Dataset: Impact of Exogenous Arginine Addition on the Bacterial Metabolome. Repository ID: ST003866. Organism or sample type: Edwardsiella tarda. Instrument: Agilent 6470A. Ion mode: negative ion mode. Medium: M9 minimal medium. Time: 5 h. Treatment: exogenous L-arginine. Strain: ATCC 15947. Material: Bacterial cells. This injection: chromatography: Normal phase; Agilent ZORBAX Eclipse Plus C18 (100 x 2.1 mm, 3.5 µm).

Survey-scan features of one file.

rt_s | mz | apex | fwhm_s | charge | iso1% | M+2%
511 | 269.212 | 3.8e5 | 8 | - | - | -
511 | 113.810 | 1.4e6 | 5 | - | - | -
511 | 648.207 | 9.6e5 | 4 | - | - | -
511 | 790.200 | 7.8e5 | 5 | 1 | 30 | -
511 | 239.059 | 6.7e5 | 5 | - | - | -
511 | 576.208 | 4.2e5 | 3 | - | - | -
511 | 716.195 | 3.7e5 | 3 | - | - | -
511 | 355.019 | 3.5e5 | 29 | - | - | -
511 | 928.494 | 3.5e5 | 3 | - | - | -
511 | 858.188 | 3.4e5 | 5 | - | - | -
512 | 449.043 | 5.9e5 | 5 | - | - | -
512 | 165.040 | 4.1e5 | 9 | - | - | -
512 | 659.203 | 3.4e5 | 4 | - | - | -
513 | 543.320 | 1.1e6 | 4 | 1 | 33 | -
513 | 591.216 | 7.1e5 | 6 | 1 | 32 | -
513 | 544.265 | 7.1e5 | 3 | - | - | -
513 | 569.335 | 7.8e5 | 5 | 1 | 32 | -
513 | 680.303 | 6.8e5 | 4 | 1 | 28 | -
514 | 113.988 | 1.4e6 | 10 | - | - | -
514 | 377.161 | 4.2e5 | 6 | - | - | -
514 | 104.952 | 3.8e5 | 11 | - | - | -
514 | 233.158 | 3.4e5 | 4 | - | - | -
515 | 112.989 | 9.0e5 | 7 | - | - | -
515 | 299.258 | 5.3e5 | 8 | - | - | -
515 | 362.940 | 5.2e5 | 10 | - | - | -
515 | 467.240 | 4.4e5 | 7 | - | - | -
515 | 146.996 | 4.1e5 | 12 | - | - | -
516 | 582.304 | 1.4e6 | 5 | 1 | 30 | -
516 | 374.906 | 4.0e5 | 10 | - | - | -
516 | 559.315 | 4.0e5 | 4 | - | - | -
516 | 650.867 | 3.4e5 | 11 | - | - | -
517 | 158.977 | 2.3e6 | 8 | 1 | 12 | 57
517 | 310.930 | 2.2e6 | 10 | - | - | -
517 | 378.918 | 1.9e6 | 10 | - | - | -
517 | 226.965 | 1.7e6 | 9 | 1 | 13 | 13
517 | 446.906 | 1.2e6 | 31 | - | - | -
517 | 294.953 | 7.5e5 | 9 | - | - | -
517 | 385.938 | 4.4e5 | 10 | - | - | -
517 | 724.873 | 3.8e5 | 10 | - | - | -
517 | 453.925 | 3.4e5 | 9 | - | - | -
517 | 507.283 | 5.4e5 | 5 | - | - | -
517 | 192.928 | 3.4e5 | 11 | - | - | -
518 | 452.241 | 1.0e6 | 6 | - | - | -
518 | 522.282 | 6.4e5 | 5 | - | - | -
518 | 115.925 | 3.4e5 | 8 | - | - | -
519 | 112.566 | 2.7e6 | 2 | - | - | -
519 | 449.192 | 5.4e5 | 4 | - | - | -
519 | 130.949 | 3.5e5 | 7 | - | - | -
520 | 152.995 | 1.2e6 | 7 | - | - | -
520 | 130.914 | 4.8e5 | 5 | - | - | -
520 | 602.201 | 4.5e5 | 7 | - | - | -
521 | 722.213 | 2.1e6 | 7 | 1 | 33 | -
521 | 790.201 | 9.8e5 | 7 | 1 | 29 | -
521 | 510.216 | 7.3e5 | 6 | - | - | -
521 | 224.827 | 5.6e5 | 6 | - | - | -
521 | 858.189 | 5.2e5 | 7 | - | - | -
521 | 991.502 | 2.4e6 | 4 | 1 | 40 | 18
521 | 508.219 | 2.3e6 | 7 | - | - | -
521 | 648.209 | 9.1e5 | 4 | - | - | -
521 | 129.562 | 8.0e5 | 6 | - | - | -
521 | 576.208 | 6.0e5 | 7 | - | - | -
521 | 115.942 | 5.9e5 | 9 | - | - | -
521 | 554.272 | 5.2e5 | 10 | - | - | -
521 | 196.037 | 2.3e6 | 5 | - | - | -
521 | 535.240 | 1.6e6 | 5 | 1 | 26 | -
521 | 1059.491 | 1.0e6 | 5 | - | - | -
521 | 832.474 | 6.8e5 | 5 | - | - | -
521 | 130.971 | 5.7e5 | 14 | - | - | -
521 | 452.445 | 4.9e5 | 5 | - | - | -
521 | 100.283 | 4.8e5 | 3 | - | - | -
521 | 389.208 | 4.1e5 | 4 | - | - | -
521 | 875.516 | 3.7e5 | 3 | - | - | -
521 | 241.216 | 3.6e5 | 5 | - | - | -
521 | 580.287 | 3.4e5 | 6 | - | - | -
521 | 140.010 | 3.4e5 | 4 | - | - | -
522 | 214.048 | 1.1e6 | 5 | - | - | -
522 | 113.067 | 6.5e5 | 5 | - | - | -
522 | 130.946 | 6.0e5 | 8 | - | - | -
522 | 548.193 | 5.6e5 | 4 | - | - | -
522 | 224.833 | 5.5e5 | 5 | - | - | -
522 | 115.897 | 5.4e5 | 3 | - | - | -
522 | 130.916 | 5.2e5 | 4 | - | - | -
522 | 113.023 | 5.0e5 | 33 | - | - | -
522 | 584.225 | 4.1e5 | 5 | - | - | -
522 | 431.013 | 3.9e5 | 7 | - | - | -
522 | 116.905 | 3.8e5 | 3 | - | - | -
522 | 644.194 | 3.7e5 | 3 | - | - | -
522 | 1352.803 | 1.9e6 | 3 | 1 | 65 | 37
522 | 112.819 | 1.6e6 | 4 | - | - | -
522 | 100.171 | 1.1e6 | 3 | - | - | -
522 | 604.197 | 1.1e6 | 6 | - | - | -
522 | 1374.784 | 9.6e5 | 3 | 1 | 58 | 43
522 | 521.257 | 7.2e5 | 5 | - | - | -
522 | 134.893 | 5.0e5 | 3 | - | - | -
522 | 1396.767 | 4.5e5 | 3 | - | - | -
522 | 225.384 | 3.9e5 | 3 | - | - | -
522 | 139.002 | 3.8e5 | 9 | - | - | -
523 | 453.137 | 3.2e6 | 5 | 1 | 36 | -
523 | 466.256 | 2.4e6 | 5 | - | - | -
523 | 448.411 | 1.2e6 | 5 | - | - | -
